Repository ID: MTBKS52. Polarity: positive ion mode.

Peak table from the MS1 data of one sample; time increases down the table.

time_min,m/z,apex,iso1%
17.13,182.185,3.2e1,-
17.13,687.609,2.7e1,-
17.14,602.514,6.5e1,-
17.14,526.489,6.4e1,-
17.14,443.300,4.4e1,-
17.14,520.447,3.7e1,-
17.14,683.575,3.0e1,-
17.14,401.920,2.3e1,-
17.14,698.173,2.3e1,-
17.14,855.387,1.9e1,-
17.14,326.855,1.5e1,-
17.15,538.494,7.2e1,-
17.15,633.553,5.5e1,-
17.15,535.455,3.7e1,-
17.15,532.448,2.8e1,-
17.15,494.438,2.7e1,-
17.15,762.706,2.6e1,-
17.16,550.487,7.9e1,-
17.16,635.571,6.9e1,-
17.16,579.518,6.6e1,-
17.16,548.475,6.4e1,-
17.16,645.550,6.2e1,-
17.16,581.542,5.9e1,-
17.16,526.498,3.9e1,-
17.16,685.138,3.1e1,71
17.16,928.447,2.2e1,-
17.16,721.667,2.1e1,-
17.17,688.613,6.8e1,-
17.17,637.603,5.5e1,-
17.17,677.606,4.7e1,-
17.17,570.553,3.6e1,-
17.17,587.481,3.5e1,-
17.17,569.538,3.4e1,-
17.17,506.441,3.0e1,-
17.17,658.569,7.8e1,-
17.17,696.608,5.4e1,-
17.17,413.247,5.2e1,-
17.17,629.527,5.1e1,-
17.17,553.511,4.8e1,-
17.17,539.489,4.5e1,-
17.17,563.495,4.4e1,-
17.17,182.189,3.5e1,-
17.17,573.463,3.2e1,-
17.17,766.665,1.6e1,-
17.17,470.443,1.5e1,-
17.18,590.512,8.2e1,-
17.18,574.489,5.9e1,-
17.18,628.526,5.8e1,-
17.18,708.639,5.0e1,-
17.18,215.120,3.4e1,-
17.18,541.510,3.1e1,-
17.18,727.623,1.9e1,-
17.18,768.665,1.6e1,-
17.19,638.599,7.6e1,-
17.19,623.574,6.7e1,-
17.19,670.573,5.0e1,-
17.19,600.499,4.9e1,-
17.19,859.548,3.8e1,-
17.19,712.625,3.1e1,-
17.19,685.600,2.8e1,-
17.19,326.862,2.2e1,-
17.20,664.621,8.3e1,-
17.20,576.503,8.0e1,-
17.20,602.509,6.8e1,-
17.20,637.593,6.2e1,-
17.20,631.537,6.1e1,-
17.20,700.606,5.3e1,-
17.20,694.626,5.3e1,-
17.20,647.579,5.1e1,-
17.20,611.590,4.4e1,-
17.20,584.563,4.1e1,-
17.20,626.509,4.1e1,-
17.20,683.563,2.4e1,-
17.20,870.679,1.7e1,-
17.21,638.588,8.1e1,-
17.21,551.486,4.8e1,-
17.21,546.457,3.8e1,-
17.21,573.477,3.1e1,-
17.21,697.589,2.8e1,-
17.21,365.876,1.8e1,-
17.21,605.864,1.6e1,-
17.22,630.540,7.6e1,-
17.22,593.532,6.9e1,-
17.22,595.551,5.9e1,-
17.22,601.495,4.8e1,-
17.22,730.647,3.4e1,-
17.22,102.095,2.7e1,-
17.22,634.837,2.1e1,-
17.22,557.553,1.9e1,-
17.23,552.511,8.1e1,-
17.23,714.619,4.3e1,-
17.23,523.458,3.5e1,-
17.23,751.471,3.0e1,-
17.23,469.891,2.9e1,-
17.23,537.869,1.9e1,-
17.23,550.493,7.5e1,-
17.23,540.507,5.8e1,-
17.23,537.477,4.6e1,-
17.23,642.540,4.4e1,-
17.23,854.371,2.7e1,-
